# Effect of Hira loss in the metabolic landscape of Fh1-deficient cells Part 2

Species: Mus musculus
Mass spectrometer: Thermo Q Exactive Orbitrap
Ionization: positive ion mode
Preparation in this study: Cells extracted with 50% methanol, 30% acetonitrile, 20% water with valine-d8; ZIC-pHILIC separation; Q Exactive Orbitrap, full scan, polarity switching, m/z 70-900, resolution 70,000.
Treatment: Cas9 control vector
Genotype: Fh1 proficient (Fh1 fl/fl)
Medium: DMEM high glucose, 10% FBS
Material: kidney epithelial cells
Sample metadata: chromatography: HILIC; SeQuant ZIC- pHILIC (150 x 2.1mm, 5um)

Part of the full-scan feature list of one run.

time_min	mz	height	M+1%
13.41	212.066	1.8e5	-
13.41	779.974	1.7e5	-
13.41	744.952	1.7e5	-
13.41	262.907	1.5e5	-
13.41	212.182	1.3e5	-
13.43	205.144	2.7e5	-
13.43	212.078	1.7e5	-
13.43	819.145	1.4e5	-
13.43	240.924	1.2e5	-
13.45	142.948	3.1e5	-
13.47	714.642	8.0e5	-
13.50	364.203	3.3e5	34
13.50	744.588	2.4e5	-
13.50	744.497	1.6e5	-
13.50	474.175	1.4e5	-
13.50	160.076	1.2e5	-
13.50	192.123	1.1e5	-
13.52	245.077	6.9e5	13
13.52	285.069	4.6e5	-
13.52	212.126	2.0e5	-
13.52	857.569	1.8e5	-
13.52	744.405	1.1e5	-
13.54	467.997	1.9e5	-
13.54	744.680	1.9e5	-
13.54	208.982	1.1e5	-
13.54	187.000	1.0e5	-
13.56	249.071	8.3e5	-
13.56	271.053	1.8e5	-
13.56	262.888	1.7e5	-
13.56	819.245	1.6e5	-
13.58	714.559	7.0e5	-
13.58	779.700	3.6e5	-
13.58	714.391	3.1e5	-
13.58	142.939	3.0e5	-
13.58	212.129	1.6e5	-
13.58	659.593	1.4e5	-
13.58	649.934	1.3e5	-
13.58	183.965	1.1e5	-
13.60	779.609	4.4e5	-
13.60	779.792	3.0e5	-
13.60	857.169	1.5e5	90
13.60	780.065	1.4e5	-
13.62	659.670	2.1e5	-
13.64	98.984	7.2e5	-
13.64	714.976	3.1e5	-
13.64	659.747	2.9e5	-
13.64	659.824	2.1e5	-
13.64	828.254	1.5e5	-
13.66	660.056	2.6e5	-
13.66	744.770	2.0e5	-
13.66	212.180	1.8e5	-
13.66	818.947	1.2e5	-
13.66	850.794	1.1e5	-
13.66	819.146	1.1e5	-
13.71	715.060	2.4e5	-
13.71	828.086	1.3e5	-
13.71	710.363	1.1e5	-
13.71	599.979	1.1e5	-
13.73	288.253	4.0e5	-
13.73	779.427	3.6e5	-
13.73	744.861	3.4e5	-
13.73	547.971	2.8e5	24
13.73	523.972	2.3e5	-
13.73	857.469	2.1e5	-
13.73	659.902	2.0e5	-
13.73	214.647	1.7e5	-
13.73	715.227	1.2e5	-
13.75	506.959	1.2e6	10
13.75	714.893	4.6e5	-
13.75	714.475	4.4e5	146
13.75	528.940	3.5e5	-
13.75	779.245	1.6e5	-
13.75	767.259	1.1e5	-
13.77	444.031	6.9e5	10
13.77	604.920	2.0e5	-
13.79	714.726	7.8e5	-
13.79	830.860	1.7e5	71
13.79	310.008	1.4e5	-
13.79	767.335	1.1e5	-
13.81	369.249	9.7e5	20
13.81	702.898	1.6e5	-
13.81	659.978	1.3e5	-
13.83	98.984	6.9e5	-
13.83	606.084	2.3e5	-
13.83	884.631	1.3e5	-
13.83	466.013	1.1e5	-
13.85	884.683	1.9e5	-
13.85	857.370	1.6e5	-
13.90	185.128	1.2e6	-
13.90	154.086	1.1e5	-
13.92	247.227	1.1e5	-
13.98	857.269	2.4e5	-
14.05	505.959	1.2e5	94
14.07	98.984	6.7e5	-
14.07	243.158	4.4e5	29
14.09	372.035	1.7e5	-
14.13	505.975	4.9e5	-
14.13	831.028	2.1e5	-
14.13	202.647	1.4e5	-
14.13	779.883	1.4e5	-
